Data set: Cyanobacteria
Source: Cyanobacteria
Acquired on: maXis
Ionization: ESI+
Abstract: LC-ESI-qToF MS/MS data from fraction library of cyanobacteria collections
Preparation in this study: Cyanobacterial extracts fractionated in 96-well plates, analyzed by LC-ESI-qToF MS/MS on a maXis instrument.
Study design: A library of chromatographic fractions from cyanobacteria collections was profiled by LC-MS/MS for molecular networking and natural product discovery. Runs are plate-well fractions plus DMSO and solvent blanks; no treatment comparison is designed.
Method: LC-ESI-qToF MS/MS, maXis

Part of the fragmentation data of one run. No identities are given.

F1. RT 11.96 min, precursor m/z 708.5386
[
384.339=7
431.126=9
439.433=28
473.465=8
495.519=100
496.524=55
497.531=7
528.781=7
535.741=8
536.753=7
551.612=74
552.613=30
552.674=7
559.554=44
560.560=18
587.566=12
607.698=12
608.707=24
609.717=8
619.614=78
620.611=50
663.691=7
663.794=99
664.795=33
665.801=18
666.865=7
676.808=7
706.708=9
]

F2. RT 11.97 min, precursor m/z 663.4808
[
197.128=8
210.192=7
214.261=8
227.066=14
285.269=8
327.247=9
363.113=8
383.340=30
437.823=7
439.427=38
440.431=11
493.358=8
495.519=100
496.526=29
496.604=8
535.736=8
550.581=7
551.608=17
552.613=13
567.175=7
578.819=8
594.778=7
595.225=7
607.706=24
608.717=15
660.695=18
661.693=10
661.793=17
]

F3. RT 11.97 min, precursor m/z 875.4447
[
147.076=8
159.046=22
175.198=10
214.203=7
214.270=9
215.234=9
217.216=100
218.224=9
227.068=36
229.074=8
229.136=8
363.111=26
364.110=8
367.426=8
396.104=8
396.322=8
411.404=8
431.147=9
494.827=8
495.815=8
535.743=66
536.747=36
537.792=9
540.611=8
562.240=8
603.603=8
742.254=8
844.029=10
]

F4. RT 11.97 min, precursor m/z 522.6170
[
178.162=64
184.983=67
196.156=65
226.198=53
227.076=89
245.267=61
319.030=62
338.045=56
406.300=56
416.666=77
428.299=55
441.681=70
454.466=71
457.068=58
480.768=89
481.757=100
505.741=64
515.511=82
519.591=59
520.746=98
520.843=44
]

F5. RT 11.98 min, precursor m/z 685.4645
[
664.797=37
683.787=100
]

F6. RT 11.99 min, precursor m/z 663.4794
[
136.142=6
153.055=7
194.151=8
227.065=16
252.999=7
274.281=8
307.271=6
313.356=8
363.111=11
383.336=15
384.342=21
439.428=52
440.430=16
495.518=100
496.525=16
497.519=8
499.162=7
527.161=6
551.609=28
552.621=13
597.765=7
607.702=28
608.705=9
609.709=9
656.393=7
660.270=7
660.770=10
661.788=9
]

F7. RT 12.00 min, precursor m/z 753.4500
[
94.107=6
209.148=6
227.063=10
239.238=7
291.364=6
419.960=6
419.988=6
442.291=6
469.712=6
472.166=7
482.505=6
497.514=6
500.471=6
535.745=8
551.707=6
559.568=10
674.598=6
685.783=100
686.360=8
686.785=30
687.799=12
687.895=7
690.356=6
709.742=10
726.834=8
744.615=6
750.932=8
751.865=10
]

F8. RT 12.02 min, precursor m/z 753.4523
[
94.111=10
108.134=8
159.043=8
196.164=11
206.167=7
227.063=15
243.051=7
295.335=7
382.306=8
403.394=8
426.441=8
460.655=8
495.525=7
495.556=8
535.745=8
596.194=9
620.319=8
655.625=7
666.903=7
685.782=100
685.894=8
686.785=65
687.791=18
709.774=8
709.821=9
711.780=10
747.701=7
751.885=11
]

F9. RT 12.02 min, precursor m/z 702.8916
[
114.898=10
159.042=24
207.206=9
226.200=10
227.066=54
228.066=9
295.082=12
327.238=8
328.341=10
363.110=13
431.131=46
436.498=11
439.427=21
466.192=10
495.515=100
499.153=17
537.738=9
551.607=39
567.174=17
568.178=11
607.695=11
631.841=9
663.792=93
685.784=9
699.682=18
699.847=15
700.668=20
700.851=11
]

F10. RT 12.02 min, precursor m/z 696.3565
[
179.154=13
209.142=12
224.202=11
273.331=12
362.382=14
430.393=13
495.507=39
496.528=11
497.525=15
551.620=16
586.693=42
587.708=16
615.123=12
622.689=42
623.691=13
624.692=49
625.696=20
635.023=11
658.687=51
659.690=26
660.694=19
661.696=35
662.683=23
663.792=20
692.772=21
693.817=15
693.946=16
694.685=100
]

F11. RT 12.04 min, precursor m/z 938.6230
[
116.096=23
184.147=28
200.175=42
227.008=66
273.174=23
277.248=49
281.217=27
293.354=31
376.415=100
377.421=36
431.024=27
457.287=41
546.391=34
549.343=28
605.431=29
606.431=75
609.380=29
610.389=33
656.451=41
658.458=33
686.605=25
691.483=37
692.489=48
693.499=48
922.827=34
934.813=90
935.810=66
936.815=39
]

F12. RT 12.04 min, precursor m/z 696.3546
[
159.004=19
328.279=11
358.126=11
362.778=14
405.240=15
420.993=12
425.987=12
495.390=24
562.420=11
562.628=13
586.540=12
587.557=29
588.541=21
622.532=74
623.534=23
624.541=22
625.541=14
630.677=12
658.520=22
659.526=15
660.509=19
663.497=12
663.621=18
664.630=38
692.629=12
693.641=17
694.503=100
694.677=13
]

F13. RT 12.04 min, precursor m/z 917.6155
[
159.006=11
227.008=11
242.992=14
244.008=12
257.124=11
257.163=100
259.171=13
261.196=11
268.143=11
272.036=14
378.985=11
446.254=12
503.365=11
537.372=11
545.393=12
563.412=12
567.056=12
578.455=12
579.461=11
638.592=11
639.445=21
640.431=14
645.426=18
685.613=14
686.607=14
855.755=14
857.766=14
858.788=25
]

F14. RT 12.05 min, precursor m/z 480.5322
[
159.004=65
186.155=100
203.110=73
219.269=82
235.187=65
242.983=69
255.305=71
281.329=75
284.357=75
363.063=71
413.330=71
437.489=65
441.412=73
442.174=80
447.761=76
476.839=69
478.335=82
]

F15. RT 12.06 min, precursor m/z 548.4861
[
129.989=49
155.068=52
195.136=55
243.946=50
277.219=64
282.313=55
293.241=57
298.341=65
326.254=47
332.169=57
343.029=51
398.477=60
434.173=50
443.294=47
450.396=69
465.249=51
466.233=56
477.290=51
487.449=47
492.109=59
504.240=60
514.292=55
530.371=56
545.481=75
545.870=50
546.308=52
546.406=100
546.485=50
]

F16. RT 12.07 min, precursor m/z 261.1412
[
174.113=63
207.983=72
237.078=70
259.069=100
259.112=60
259.216=75
259.280=73
]

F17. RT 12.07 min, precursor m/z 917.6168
[
200.948=47
226.947=26
257.097=100
258.097=40
261.105=26
349.075=28
399.221=25
436.081=30
480.060=31
499.230=25
537.215=37
575.219=27
577.277=41
579.251=26
592.265=39
604.278=25
606.270=31
607.247=51
640.270=45
656.319=27
749.109=29
811.531=29
855.541=47
856.545=64
857.538=48
858.560=34
868.544=26
874.573=25
]

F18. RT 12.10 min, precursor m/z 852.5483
[
175.108=9
226.949=26
290.249=34
299.161=9
390.300=9
422.331=13
424.349=20
430.308=13
450.332=23
486.310=23
504.316=15
572.276=10
599.329=9
619.395=12
622.399=13
666.423=9
722.469=12
723.514=16
763.444=10
766.499=28
767.489=10
802.477=10
804.475=13
834.498=100
835.504=80
836.502=82
837.503=28
838.502=19
]

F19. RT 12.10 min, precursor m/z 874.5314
[
74.991=22
131.087=22
138.024=21
217.109=36
226.951=57
251.091=24
297.174=22
339.146=31
362.925=54
394.120=32
494.656=24
498.897=26
520.250=22
535.466=24
628.389=27
629.376=25
633.258=22
651.260=100
653.254=44
687.561=24
718.421=31
719.428=22
743.862=21
782.458=21
838.518=59
839.516=42
840.531=25
872.462=28
]

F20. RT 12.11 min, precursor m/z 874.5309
[
122.100=22
135.078=21
158.962=30
226.952=80
265.959=26
307.128=31
339.152=86
362.925=44
495.194=22
496.205=25
531.326=22
535.464=45
554.196=25
566.888=25
607.260=26
628.391=50
651.264=100
652.272=33
653.263=31
654.266=38
718.433=67
816.553=26
838.517=92
838.602=22
839.517=78
840.508=32
872.426=25
872.679=22
]

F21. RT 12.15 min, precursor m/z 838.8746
[
158.962=9
226.950=100
228.953=14
276.201=10
286.226=9
294.936=17
301.213=10
345.131=10
362.931=8
367.165=11
394.105=10
417.269=9
430.915=21
432.054=9
483.237=9
495.569=9
498.151=11
498.893=13
566.887=30
634.870=14
635.889=15
661.333=10
702.864=24
703.874=9
703.915=12
770.859=9
771.480=9
834.504=9
]

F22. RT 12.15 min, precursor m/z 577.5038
[
109.095=45
179.105=38
184.896=53
207.094=66
213.083=49
256.258=57
282.284=39
282.307=85
284.310=43
307.250=39
357.956=39
371.161=43
375.310=46
398.348=57
424.319=39
440.142=48
455.493=48
477.397=38
479.185=56
493.246=38
507.142=40
509.143=56
517.451=100
529.461=46
542.399=70
574.433=39
575.401=48
575.467=38
]

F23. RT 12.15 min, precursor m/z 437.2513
[
149.024=69
158.964=48
174.085=49
174.111=58
187.111=44
208.044=100
212.071=60
227.029=41
252.874=62
320.867=44
353.126=56
371.164=53
398.972=45
434.102=84
435.067=49
435.096=41
435.221=43
435.358=38
435.498=41
]

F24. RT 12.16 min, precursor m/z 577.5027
[
206.106=31
207.103=30
226.948=30
243.947=26
254.288=28
261.134=26
282.319=35
307.215=41
308.011=24
310.299=25
333.208=25
336.282=25
359.181=26
390.219=28
407.241=41
435.277=26
475.412=36
507.131=25
507.349=29
517.460=79
535.386=26
542.434=26
552.340=29
561.372=25
574.410=29
575.398=25
575.461=100
575.713=30
]

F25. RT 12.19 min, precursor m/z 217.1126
[
105.095=56
150.973=60
188.184=41
215.148=58
215.180=100
215.202=39
]

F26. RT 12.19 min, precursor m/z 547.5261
[
186.136=49
217.257=44
236.195=49
237.289=71
247.227=52
280.338=53
312.306=48
314.078=57
334.358=48
363.229=47
377.316=54
419.500=58
423.406=56
433.513=51
445.464=61
449.341=49
472.489=47
481.397=49
485.563=47
502.395=51
504.369=48
509.503=71
533.661=44
545.511=100
545.629=94
]

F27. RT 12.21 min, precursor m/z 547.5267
[
130.051=32
157.195=41
159.048=35
184.176=42
189.077=31
250.753=35
322.069=44
331.918=32
345.096=31
377.336=55
421.007=30
439.368=39
448.011=31
452.471=36
469.310=33
477.544=37
481.504=100
482.501=46
482.551=39
499.673=35
510.720=30
512.062=35
545.615=35
545.644=94
545.683=50
545.738=50
545.772=46
545.819=35
]

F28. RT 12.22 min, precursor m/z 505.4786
[
184.977=40
259.211=35
280.346=44
321.023=33
353.402=34
369.148=36
369.178=51
373.355=37
392.473=51
421.400=49
437.456=39
438.334=37
438.457=38
440.383=40
459.473=39
459.515=41
459.650=30
465.492=45
472.710=45
474.903=37
502.690=28
502.747=26
503.537=85
503.606=76
503.673=33
503.716=100
503.778=44
]

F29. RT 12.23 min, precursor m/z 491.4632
[
227.015=5
354.986=4
423.071=4
451.435=4
453.488=46
454.490=8
471.497=3
489.338=3
489.432=4
489.554=100
489.924=5
]

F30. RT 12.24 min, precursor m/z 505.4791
[
142.961=51
157.116=68
159.005=57
163.148=62
219.179=51
226.153=58
241.098=50
245.127=51
279.264=51
280.797=54
301.042=47
301.294=64
347.384=58
351.189=78
360.278=51
366.676=73
371.257=47
372.261=54
388.976=65
405.442=62
411.384=53
426.157=68
437.348=100
461.510=51
502.756=49
503.415=78
503.479=70
503.564=51
]

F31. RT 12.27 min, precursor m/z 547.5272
[
157.153=21
195.101=23
209.116=31
213.185=34
324.360=30
345.150=34
357.426=23
431.198=33
433.406=28
434.411=25
440.944=27
469.934=25
479.121=33
481.265=61
483.251=22
487.394=24
507.408=24
514.814=26
527.385=24
527.508=24
544.450=22
544.729=22
544.808=33
545.321=38
545.366=33
545.496=100
545.559=38
545.933=32
]

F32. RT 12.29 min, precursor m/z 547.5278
[
255.125=28
265.967=35
268.837=34
287.136=39
345.904=29
371.157=29
374.277=28
404.332=30
433.398=35
453.252=31
478.466=29
481.257=51
483.262=37
488.272=29
498.137=29
498.222=29
507.420=35
513.499=37
544.114=33
544.198=35
544.393=29
544.470=33
545.255=28
545.284=51
545.364=73
545.453=60
545.491=100
]

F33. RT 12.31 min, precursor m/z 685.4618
[
98.067=13
123.118=13
127.105=14
156.143=12
176.118=11
177.126=11
214.139=14
243.936=13
252.082=12
287.162=11
343.232=12
402.760=11
420.115=11
494.579=11
503.379=11
521.667=12
614.349=13
636.424=11
648.420=11
654.305=24
681.251=13
681.559=19
682.322=14
682.572=12
683.325=29
683.426=100
683.524=23
683.581=11
]

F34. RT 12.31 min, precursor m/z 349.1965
[
218.162=51
292.152=61
347.164=49
347.260=100
347.289=50
]

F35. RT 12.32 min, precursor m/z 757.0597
[
107.092=17
146.118=17
205.154=17
217.114=23
226.951=100
243.085=21
250.061=16
270.982=16
271.136=16
301.136=15
362.920=26
371.260=17
454.333=19
519.465=19
548.505=16
570.879=18
605.431=16
654.328=17
692.329=21
727.484=18
731.532=16
753.396=16
754.309=28
754.379=24
755.300=17
755.401=33
755.452=28
755.552=16
]

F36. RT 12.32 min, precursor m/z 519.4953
[
158.956=33
171.041=31
184.882=27
215.180=30
226.955=52
243.172=38
268.302=30
270.321=30
321.194=31
385.170=29
389.243=30
412.121=35
435.311=30
451.428=28
452.955=30
453.362=28
481.346=42
502.473=30
516.361=45
516.510=100
516.837=28
517.213=42
517.320=34
517.375=98
517.447=33
517.515=55
517.557=38
517.792=33
]

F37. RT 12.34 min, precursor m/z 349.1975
[
54.014=71
217.105=100
226.950=55
271.015=59
347.179=70
]

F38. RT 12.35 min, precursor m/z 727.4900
[
133.979=20
137.058=19
138.959=18
252.888=24
257.065=18
307.218=20
365.812=17
385.186=18
409.100=18
412.929=17
440.127=17
452.198=17
456.853=19
520.591=17
536.453=23
542.315=18
664.560=20
685.434=100
686.434=47
688.444=19
690.304=20
715.361=20
723.537=34
724.352=22
724.535=29
725.341=26
725.393=20
725.530=18
]

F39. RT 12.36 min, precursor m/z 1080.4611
[
220.063=6
222.061=3
282.100=4
444.103=70
445.106=26
446.099=100
447.102=28
448.098=50
449.099=17
450.093=9
1078.420=10
]

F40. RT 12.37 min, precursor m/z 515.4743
[
157.158=43
158.964=38
201.203=44
210.113=47
226.951=72
256.281=38
287.275=36
311.128=37
314.970=38
315.150=37
320.850=41
329.167=37
333.100=44
362.930=36
376.376=36
399.322=37
401.477=36
404.409=37
412.122=36
427.438=40
455.437=41
463.450=45
467.458=100
468.476=50
478.955=45
485.283=42
507.354=50
513.429=56
]

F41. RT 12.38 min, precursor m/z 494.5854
[
226.951=5
491.445=100
492.448=65
]

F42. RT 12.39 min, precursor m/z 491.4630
[
108.081=4
132.993=4
148.981=5
158.966=6
171.061=4
177.026=5
186.998=4
217.083=4
218.920=5
226.945=4
242.284=28
243.289=5
269.315=5
270.318=16
353.173=4
364.308=4
367.166=5
421.233=5
427.229=4
432.395=4
448.399=6
451.379=5
467.470=4
483.921=5
488.443=100
488.834=4
489.293=7
489.445=86
]

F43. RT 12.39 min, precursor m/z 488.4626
[
135.123=41
137.145=41
139.072=44
146.887=33
148.935=36
149.127=35
158.967=89
200.961=43
216.919=35
218.914=38
226.952=32
269.871=46
271.279=34
285.820=34
286.820=42
332.864=47
345.362=42
352.802=34
370.699=35
391.979=34
401.406=36
418.051=33
423.805=32
445.337=72
485.301=100
485.802=42
486.304=77
486.357=65
]

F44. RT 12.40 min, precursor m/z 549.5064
[
155.069=39
179.066=41
203.806=45
220.061=40
226.945=75
243.941=36
255.938=42
264.121=38
266.956=35
270.242=54
287.151=41
302.127=39
335.214=42
361.317=38
374.121=53
389.206=44
425.211=36
440.052=38
464.527=46
481.272=37
482.263=41
484.193=34
488.490=41
532.504=42
547.265=39
547.362=59
547.505=100
547.619=39
]

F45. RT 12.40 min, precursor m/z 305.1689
[
223.097=91
235.128=89
238.141=84
250.037=84
258.187=86
288.116=100
303.127=95
]

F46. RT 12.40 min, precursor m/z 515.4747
[
133.064=29
147.001=30
156.986=34
158.959=32
162.980=37
175.955=29
202.201=30
226.948=55
243.936=59
347.158=29
376.141=35
389.261=42
400.382=32
441.297=36
447.411=28
447.481=30
450.471=30
451.155=30
456.425=33
467.476=88
468.470=30
469.482=33
474.385=38
478.459=28
513.015=34
513.427=100
513.709=28
513.822=31
]

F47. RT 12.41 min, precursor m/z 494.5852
[
226.951=8
491.445=100
492.448=81
]

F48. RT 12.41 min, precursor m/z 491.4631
[
138.126=6
158.969=8
187.237=6
206.263=6
216.922=9
228.225=6
242.281=18
243.285=6
268.943=7
270.311=12
299.303=7
322.110=6
325.735=6
331.700=6
348.008=6
411.994=6
438.529=6
447.216=6
453.382=6
453.797=6
470.163=6
480.102=6
482.360=6
488.322=6
488.445=100
488.827=14
489.447=77
489.802=7
]

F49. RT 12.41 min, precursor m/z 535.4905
[
129.985=40
139.033=37
158.965=49
191.025=39
200.949=37
226.952=39
230.111=42
254.288=38
265.916=39
265.964=66
269.966=42
284.318=41
294.929=39
401.099=42
426.698=73
444.112=44
460.215=39
461.243=38
482.543=44
494.101=44
494.528=57
527.583=42
532.430=43
532.543=100
532.851=41
533.420=71
533.469=39
533.538=84
]

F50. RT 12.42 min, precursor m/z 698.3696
[
158.963=54
203.108=20
226.952=96
305.265=18
311.295=29
362.925=42
381.203=22
430.912=100
515.352=22
561.463=19
566.882=19
588.413=30
624.392=74
625.396=74
626.391=56
626.550=19
627.396=23
628.385=33
628.450=18
660.368=23
662.374=59
663.348=18
663.388=22
664.365=23
696.187=19
696.339=99
696.489=22
696.645=23
]

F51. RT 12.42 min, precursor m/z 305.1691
[
119.046=35
285.776=35
303.109=33
303.138=100
]

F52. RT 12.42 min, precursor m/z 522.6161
[
109.108=48
119.085=43
151.122=42
170.185=35
184.890=44
216.925=76
226.254=39
239.251=41
254.275=36
259.035=35
268.301=39
269.293=35
271.899=37
282.331=35
283.319=34
355.330=36
389.854=35
446.425=52
455.202=41
457.825=41
477.476=36
490.824=41
492.554=42
507.431=35
519.354=37
519.478=81
520.575=100
520.657=38
]

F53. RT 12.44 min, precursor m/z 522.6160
[
123.079=34
134.102=34
218.910=37
226.948=35
255.282=34
268.299=36
284.281=47
297.175=33
315.097=45
385.907=40
388.847=32
440.327=42
450.445=34
454.233=39
455.277=36
483.353=59
505.397=42
519.490=36
519.587=33
519.816=33
520.477=100
520.575=78
]

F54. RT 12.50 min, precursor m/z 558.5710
[
112.006=42
135.115=51
150.066=49
151.150=51
174.022=48
197.118=60
218.921=100
226.951=66
284.927=53
307.050=41
330.846=42
332.292=53
353.909=45
355.204=46
425.121=43
425.878=70
426.885=43
459.445=54
460.460=50
477.462=57
488.258=43
491.456=43
508.527=42
514.493=62
522.481=45
524.352=43
555.577=43
556.477=87
]
